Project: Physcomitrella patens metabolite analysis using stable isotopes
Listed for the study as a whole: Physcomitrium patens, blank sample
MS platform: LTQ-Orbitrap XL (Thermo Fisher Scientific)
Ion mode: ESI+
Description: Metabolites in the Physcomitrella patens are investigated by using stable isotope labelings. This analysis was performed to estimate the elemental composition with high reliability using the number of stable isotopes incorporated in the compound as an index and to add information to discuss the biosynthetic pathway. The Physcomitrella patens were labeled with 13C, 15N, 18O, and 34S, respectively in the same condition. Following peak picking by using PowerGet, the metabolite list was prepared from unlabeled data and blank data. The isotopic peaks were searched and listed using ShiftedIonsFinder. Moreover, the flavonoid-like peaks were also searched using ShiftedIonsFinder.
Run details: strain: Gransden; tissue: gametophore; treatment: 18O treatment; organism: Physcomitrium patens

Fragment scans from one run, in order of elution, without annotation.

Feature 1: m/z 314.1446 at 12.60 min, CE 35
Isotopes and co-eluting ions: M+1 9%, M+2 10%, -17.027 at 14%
114.099 -> 21
134.991 -> 465
236.278 -> 24
242.114 -> 28
250.067 -> 226
251.173 -> 49
268.065 -> 22
269.183 -> 71
272.949 -> 302
279.058 -> 220
286.130 -> 119
296.009 -> 759
296.869 -> 1000

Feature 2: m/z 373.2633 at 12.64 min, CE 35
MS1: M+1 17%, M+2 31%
180.142 -> 70
226.198 -> 25
244.114 -> 1000
250.197 -> 176
251.267 -> 58
286.273 -> 185
309.239 -> 53
314.293 -> 629
331.994 -> 29
355.078 -> 27
357.161 -> 27

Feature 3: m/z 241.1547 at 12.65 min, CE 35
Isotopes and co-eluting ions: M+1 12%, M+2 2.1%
84.023 -> 261
126.158 -> 25
144.032 -> 166
168.165 -> 27
195.189 -> 51
196.200 -> 1000
213.258 -> 54
223.117 -> 124

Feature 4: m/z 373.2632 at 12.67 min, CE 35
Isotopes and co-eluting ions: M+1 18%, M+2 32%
180.142 -> 65
226.099 -> 24
244.099 -> 1000
250.208 -> 211
286.245 -> 179
309.301 -> 61
314.114 -> 667
354.964 -> 27
357.088 -> 24

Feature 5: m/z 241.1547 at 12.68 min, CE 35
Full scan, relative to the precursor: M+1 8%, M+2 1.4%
126.138 -> 25
168.136 -> 42
196.114 -> 1000
199.999 -> 31
205.146 -> 22
213.213 -> 52
223.068 -> 133

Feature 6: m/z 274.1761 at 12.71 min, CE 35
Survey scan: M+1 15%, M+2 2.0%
100.092 -> 1000
114.089 -> 120
130.026 -> 197
147.049 -> 923
196.220 -> 45
229.124 -> 33
233.067 -> 26
256.231 -> 44
257.192 -> 233

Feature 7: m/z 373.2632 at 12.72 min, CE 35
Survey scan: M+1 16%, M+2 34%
180.101 -> 55
226.250 -> 31
244.114 -> 1000
250.254 -> 189
251.263 -> 34
286.187 -> 177
309.321 -> 39
314.130 -> 663
326.861 -> 26
355.068 -> 31
357.108 -> 26

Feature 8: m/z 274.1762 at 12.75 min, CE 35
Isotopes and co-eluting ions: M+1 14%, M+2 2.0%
100.088 -> 1000
130.108 -> 189
147.095 -> 971
196.241 -> 67
228.278 -> 20
229.186 -> 34
232.995 -> 49
256.086 -> 67
257.175 -> 249

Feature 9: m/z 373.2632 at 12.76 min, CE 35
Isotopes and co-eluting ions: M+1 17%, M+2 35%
180.232 -> 55
226.152 -> 27
244.129 -> 1000
250.209 -> 212
251.282 -> 39
286.299 -> 177
309.248 -> 64
314.114 -> 810
326.866 -> 24
354.960 -> 42
357.035 -> 37

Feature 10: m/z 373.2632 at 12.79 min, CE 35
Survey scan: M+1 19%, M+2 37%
180.123 -> 81
226.208 -> 27
244.138 -> 1000
250.259 -> 225
251.266 -> 37
286.182 -> 228
309.240 -> 46
314.096 -> 790
355.006 -> 32
357.047 -> 28

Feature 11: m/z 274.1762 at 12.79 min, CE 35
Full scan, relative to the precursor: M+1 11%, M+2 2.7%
114.119 -> 1000
130.076 -> 67
147.191 -> 396
229.095 -> 32
232.847 -> 104
250.788 -> 22
256.035 -> 101
257.198 -> 122

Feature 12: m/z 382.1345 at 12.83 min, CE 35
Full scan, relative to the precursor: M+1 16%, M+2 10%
116.077 -> 53
118.132 -> 24
134.092 -> 1000
158.159 -> 28
176.152 -> 263
224.080 -> 46
260.104 -> 21
262.230 -> 24
270.156 -> 26
278.179 -> 30
288.098 -> 22
296.189 -> 134
302.089 -> 27
306.084 -> 119
320.075 -> 40
324.130 -> 82
328.176 -> 115
336.152 -> 41
338.122 -> 24
340.913 -> 24
346.157 -> 540
364.147 -> 838

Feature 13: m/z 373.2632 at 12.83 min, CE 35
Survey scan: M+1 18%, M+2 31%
180.157 -> 70
216.172 -> 22
226.147 -> 27
244.131 -> 1000
250.243 -> 201
286.192 -> 217
309.263 -> 50
314.125 -> 821
355.125 -> 36
357.042 -> 26

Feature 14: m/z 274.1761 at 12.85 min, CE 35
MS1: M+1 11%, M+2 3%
114.111 -> 1000
147.121 -> 82
196.224 -> 59
232.896 -> 47
256.062 -> 49
257.065 -> 31

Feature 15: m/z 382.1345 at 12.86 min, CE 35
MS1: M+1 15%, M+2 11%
116.140 -> 55
118.014 -> 42
134.068 -> 1000
176.199 -> 193
224.171 -> 55
235.146 -> 50
262.261 -> 40
296.189 -> 144
306.162 -> 104
324.124 -> 88
328.090 -> 153
335.074 -> 94
336.282 -> 38
337.227 -> 53
338.295 -> 52
339.942 -> 58
340.997 -> 47
346.122 -> 591
347.131 -> 97
363.023 -> 140
364.120 -> 924
365.170 -> 203

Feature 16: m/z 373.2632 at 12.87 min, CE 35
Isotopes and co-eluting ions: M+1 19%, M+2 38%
180.133 -> 68
226.103 -> 37
244.115 -> 1000
250.198 -> 190
251.259 -> 41
286.214 -> 189
314.147 -> 765
355.059 -> 26
357.157 -> 25

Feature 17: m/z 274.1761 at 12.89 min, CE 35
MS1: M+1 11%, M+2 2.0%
114.088 -> 1000
147.147 -> 37
196.146 -> 60
233.114 -> 41
250.922 -> 29
255.989 -> 69
257.200 -> 51

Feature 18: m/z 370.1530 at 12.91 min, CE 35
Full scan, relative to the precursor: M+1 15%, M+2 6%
122.068 -> 96
191.041 -> 24
208.112 -> 1000
248.168 -> 22
284.139 -> 27
328.972 -> 50
352.114 -> 83

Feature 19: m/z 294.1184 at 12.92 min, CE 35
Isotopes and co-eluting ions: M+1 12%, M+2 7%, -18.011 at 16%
249.184 -> 31
252.946 -> 22
276.068 -> 1000
276.964 -> 28

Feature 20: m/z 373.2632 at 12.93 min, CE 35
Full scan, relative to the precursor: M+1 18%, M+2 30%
180.218 -> 80
226.250 -> 30
244.129 -> 1000
250.263 -> 222
251.300 -> 43
286.201 -> 234
309.238 -> 57
314.201 -> 792
355.021 -> 34
356.185 -> 25
357.151 -> 48

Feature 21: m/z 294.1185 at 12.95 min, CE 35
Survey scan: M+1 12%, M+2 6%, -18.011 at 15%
249.201 -> 40
252.932 -> 32
276.100 -> 1000
277.197 -> 22

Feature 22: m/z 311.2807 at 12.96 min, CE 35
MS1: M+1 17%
180.164 -> 22
196.218 -> 508
252.210 -> 1000
265.928 -> 37
283.944 -> 21
293.126 -> 34
295.006 -> 32

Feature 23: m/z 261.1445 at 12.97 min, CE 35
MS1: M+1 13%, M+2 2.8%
171.136 -> 21
198.120 -> 76
216.192 -> 1000
219.952 -> 304
233.151 -> 43
243.213 -> 68
245.885 -> 76

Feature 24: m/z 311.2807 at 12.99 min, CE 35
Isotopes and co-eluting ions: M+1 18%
180.093 -> 22
196.246 -> 521
224.273 -> 96
252.235 -> 1000
265.949 -> 52
292.985 -> 39
294.970 -> 26

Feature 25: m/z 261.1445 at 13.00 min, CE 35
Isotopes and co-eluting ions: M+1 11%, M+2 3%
130.158 -> 46
198.171 -> 52
215.256 -> 95
216.070 -> 1000
220.041 -> 236
243.084 -> 55
245.917 -> 50

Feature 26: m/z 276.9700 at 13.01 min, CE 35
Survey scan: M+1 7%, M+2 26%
114.094 -> 20
204.969 -> 1000
231.121 -> 38
235.732 -> 103
259.187 -> 55

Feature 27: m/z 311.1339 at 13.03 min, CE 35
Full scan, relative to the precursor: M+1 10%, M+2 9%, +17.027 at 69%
196.226 -> 560
224.262 -> 107
252.267 -> 1000
265.962 -> 52
292.982 -> 43
295.105 -> 48

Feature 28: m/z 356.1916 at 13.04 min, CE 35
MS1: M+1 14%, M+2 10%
113.055 -> 102
131.050 -> 330
149.020 -> 1000
177.152 -> 23
194.154 -> 92
209.224 -> 21
267.085 -> 23
268.144 -> 82
285.854 -> 28
292.901 -> 114
309.829 -> 97
310.822 -> 207
314.874 -> 35
333.343 -> 21
338.100 -> 80
339.046 -> 38
347.264 -> 26

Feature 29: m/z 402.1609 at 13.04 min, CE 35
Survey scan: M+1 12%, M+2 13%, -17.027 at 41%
348.725 -> 29
366.152 -> 57
366.994 -> 224
384.849 -> 1000
387.164 -> 23

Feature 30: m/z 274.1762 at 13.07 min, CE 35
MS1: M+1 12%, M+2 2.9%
114.127 -> 1000
196.143 -> 29
256.107 -> 26
257.225 -> 22

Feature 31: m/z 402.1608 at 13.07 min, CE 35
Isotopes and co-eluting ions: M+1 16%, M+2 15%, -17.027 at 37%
349.009 -> 23
366.344 -> 46
367.112 -> 333
384.317 -> 208
385.088 -> 1000
387.047 -> 32

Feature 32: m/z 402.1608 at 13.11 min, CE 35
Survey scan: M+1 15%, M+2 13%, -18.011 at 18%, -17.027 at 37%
349.114 -> 51
367.052 -> 355
384.383 -> 281
385.002 -> 1000
387.031 -> 36

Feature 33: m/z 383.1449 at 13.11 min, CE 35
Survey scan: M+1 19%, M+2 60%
203.138 -> 1000
221.136 -> 122
263.095 -> 25
365.134 -> 67

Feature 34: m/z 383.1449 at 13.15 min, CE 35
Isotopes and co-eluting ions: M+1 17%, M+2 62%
157.090 -> 39
203.091 -> 1000
221.064 -> 132
263.120 -> 21
365.137 -> 74

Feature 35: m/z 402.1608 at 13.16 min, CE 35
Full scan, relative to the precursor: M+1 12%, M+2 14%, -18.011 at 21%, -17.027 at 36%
349.129 -> 31
366.949 -> 363
383.400 -> 21
384.464 -> 291
385.075 -> 1000

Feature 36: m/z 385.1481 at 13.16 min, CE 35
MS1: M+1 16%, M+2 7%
157.188 -> 46
203.089 -> 1000
204.180 -> 24
205.106 -> 35
221.147 -> 32
223.242 -> 79
349.046 -> 22
365.235 -> 45
366.988 -> 223

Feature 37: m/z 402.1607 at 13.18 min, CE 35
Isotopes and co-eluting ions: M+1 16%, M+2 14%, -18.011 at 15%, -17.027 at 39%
365.087 -> 28
366.968 -> 247
384.886 -> 1000
385.895 -> 25

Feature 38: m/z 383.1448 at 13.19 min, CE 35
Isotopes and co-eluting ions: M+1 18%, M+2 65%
157.203 -> 39
203.124 -> 1000
221.062 -> 123
263.134 -> 27
365.194 -> 65

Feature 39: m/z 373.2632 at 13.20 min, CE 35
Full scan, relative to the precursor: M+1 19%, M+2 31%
180.109 -> 57
226.234 -> 30
244.141 -> 1000
250.194 -> 192
251.239 -> 52
286.206 -> 162
309.295 -> 43
314.150 -> 676

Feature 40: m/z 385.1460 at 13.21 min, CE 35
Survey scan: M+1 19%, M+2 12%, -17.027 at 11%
157.204 -> 51
203.113 -> 1000
204.110 -> 39
205.210 -> 48
223.184 -> 119
265.138 -> 23
365.222 -> 36
366.972 -> 98

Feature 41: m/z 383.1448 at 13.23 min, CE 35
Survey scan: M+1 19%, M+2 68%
157.120 -> 41
203.137 -> 1000
204.164 -> 47
221.091 -> 108
263.180 -> 26
365.197 -> 49

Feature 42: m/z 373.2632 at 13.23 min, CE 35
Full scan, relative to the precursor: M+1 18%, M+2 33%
180.198 -> 67
226.133 -> 37
244.172 -> 1000
250.274 -> 212
251.288 -> 41
286.278 -> 222
309.194 -> 60
314.096 -> 758

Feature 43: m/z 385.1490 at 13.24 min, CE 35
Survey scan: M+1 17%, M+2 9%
157.152 -> 46
203.115 -> 1000
204.162 -> 44
205.189 -> 32
221.042 -> 23
223.279 -> 81
265.216 -> 21
365.271 -> 35
367.136 -> 34

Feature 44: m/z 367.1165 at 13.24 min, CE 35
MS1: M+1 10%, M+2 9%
159.149 -> 36
175.966 -> 67
202.072 -> 118
220.096 -> 339
231.036 -> 45
238.103 -> 1000
249.126 -> 171
304.210 -> 23
305.227 -> 213
313.160 -> 25
326.029 -> 21
331.152 -> 98
349.131 -> 102
350.162 -> 28

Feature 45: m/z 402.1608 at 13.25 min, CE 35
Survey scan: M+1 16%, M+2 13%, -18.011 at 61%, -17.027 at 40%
349.043 -> 61
356.123 -> 39
364.115 -> 21
367.033 -> 442
384.242 -> 375
385.105 -> 1000
386.929 -> 89
387.855 -> 38

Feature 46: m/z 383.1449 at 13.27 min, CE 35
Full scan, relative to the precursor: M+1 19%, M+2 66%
157.114 -> 42
203.149 -> 1000
204.144 -> 60
221.071 -> 119
365.148 -> 61

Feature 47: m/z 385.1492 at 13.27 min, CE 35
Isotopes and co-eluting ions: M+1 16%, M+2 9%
157.205 -> 47
203.107 -> 1000
204.096 -> 21
221.050 -> 21
223.103 -> 107
265.180 -> 22
365.257 -> 28
367.058 -> 40

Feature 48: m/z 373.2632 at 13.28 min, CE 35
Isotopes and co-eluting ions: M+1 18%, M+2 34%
180.231 -> 87
226.090 -> 25
244.133 -> 1000
250.265 -> 206
251.275 -> 48
285.685 -> 21
286.345 -> 203
309.201 -> 67
314.226 -> 832
357.145 -> 31

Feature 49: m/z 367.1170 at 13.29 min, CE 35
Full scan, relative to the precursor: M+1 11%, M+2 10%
159.142 -> 22
176.041 -> 44
202.063 -> 149
220.092 -> 276
231.089 -> 22
238.160 -> 1000
249.164 -> 183
304.067 -> 22
305.249 -> 183
313.106 -> 21
321.145 -> 27
326.032 -> 22
331.159 -> 67
349.080 -> 119
350.001 -> 32

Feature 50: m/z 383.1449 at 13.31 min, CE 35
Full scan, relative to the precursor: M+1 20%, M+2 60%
157.069 -> 47
203.149 -> 1000
204.152 -> 83
221.066 -> 122
346.966 -> 23
364.138 -> 23
365.210 -> 71
366.049 -> 24

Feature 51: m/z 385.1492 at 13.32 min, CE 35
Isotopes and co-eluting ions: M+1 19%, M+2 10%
157.161 -> 40
203.168 -> 1000
205.127 -> 36
221.195 -> 21
223.197 -> 113
265.113 -> 22
365.283 -> 47
366.991 -> 112

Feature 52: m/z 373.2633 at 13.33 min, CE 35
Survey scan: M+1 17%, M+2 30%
180.204 -> 82
215.853 -> 26
226.119 -> 26
244.128 -> 1000
250.204 -> 258
286.246 -> 185
309.239 -> 76
314.157 -> 831
331.934 -> 43
335.000 -> 59
337.076 -> 30
355.022 -> 57
356.104 -> 22
357.136 -> 80

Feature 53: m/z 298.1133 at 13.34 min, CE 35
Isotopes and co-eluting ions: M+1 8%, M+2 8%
105.107 -> 37
231.134 -> 206
238.227 -> 67
239.252 -> 25
248.309 -> 48
249.152 -> 139
263.119 -> 1000
266.166 -> 20
280.144 -> 60
280.862 -> 39
281.969 -> 43

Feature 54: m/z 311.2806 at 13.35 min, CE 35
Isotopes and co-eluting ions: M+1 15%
196.197 -> 532
252.238 -> 1000
253.233 -> 158
265.120 -> 62
266.042 -> 37
282.064 -> 34
284.131 -> 22
293.139 -> 32
295.094 -> 27

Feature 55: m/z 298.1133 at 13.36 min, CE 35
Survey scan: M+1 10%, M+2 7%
105.086 -> 27
126.983 -> 23
152.131 -> 26
168.119 -> 95
169.181 -> 33
230.982 -> 206
238.224 -> 181
239.258 -> 103
249.089 -> 111
262.881 -> 1000
280.172 -> 81
281.031 -> 32
282.133 -> 57

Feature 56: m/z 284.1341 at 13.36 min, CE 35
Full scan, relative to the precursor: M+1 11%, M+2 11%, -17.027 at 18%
87.029 -> 20
105.040 -> 130
163.117 -> 25
180.131 -> 33
197.160 -> 49
239.113 -> 45
266.770 -> 1000
268.102 -> 62
275.151 -> 23

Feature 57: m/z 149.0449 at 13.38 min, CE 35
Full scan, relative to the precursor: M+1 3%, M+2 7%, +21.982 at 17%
59.073 -> 56
131.125 -> 28
133.050 -> 1000

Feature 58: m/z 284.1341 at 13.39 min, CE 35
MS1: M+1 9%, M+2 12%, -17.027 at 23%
105.026 -> 118
134.120 -> 27
163.032 -> 41
180.037 -> 36
197.060 -> 35
239.139 -> 27
243.084 -> 23
265.176 -> 135
266.799 -> 1000
267.924 -> 39

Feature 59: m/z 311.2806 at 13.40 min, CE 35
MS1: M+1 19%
196.217 -> 519
252.211 -> 1000
266.038 -> 71
284.065 -> 37
293.009 -> 53
295.187 -> 63

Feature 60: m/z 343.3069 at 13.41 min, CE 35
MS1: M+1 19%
141.174 -> 26
168.016 -> 40
196.204 -> 68
211.257 -> 48
212.260 -> 67
213.225 -> 56
214.257 -> 45
227.280 -> 452
255.181 -> 310
256.299 -> 21
266.303 -> 22
267.291 -> 82
284.227 -> 1000
301.838 -> 20
325.013 -> 48

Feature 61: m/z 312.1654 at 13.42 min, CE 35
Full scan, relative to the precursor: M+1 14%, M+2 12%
114.154 -> 106
130.103 -> 46
194.186 -> 24
196.211 -> 554
221.922 -> 43
225.202 -> 63
239.774 -> 25
248.277 -> 63
252.239 -> 1000
266.244 -> 24
266.971 -> 170
270.975 -> 108
276.056 -> 36
277.234 -> 52
281.085 -> 24
284.109 -> 267
291.356 -> 25
293.966 -> 147
295.001 -> 95
296.025 -> 61
297.031 -> 109
304.172 -> 46

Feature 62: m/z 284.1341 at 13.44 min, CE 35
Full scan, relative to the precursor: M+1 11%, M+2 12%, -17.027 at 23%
105.046 -> 110
134.092 -> 27
162.967 -> 46
180.070 -> 35
265.132 -> 105
266.045 -> 125
266.846 -> 1000
267.973 -> 26

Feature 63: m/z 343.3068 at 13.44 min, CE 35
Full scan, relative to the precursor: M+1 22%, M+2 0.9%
196.092 -> 42
211.141 -> 40
212.259 -> 41
213.126 -> 52
227.229 -> 563
255.180 -> 372
267.320 -> 91
284.188 -> 1000
325.090 -> 41
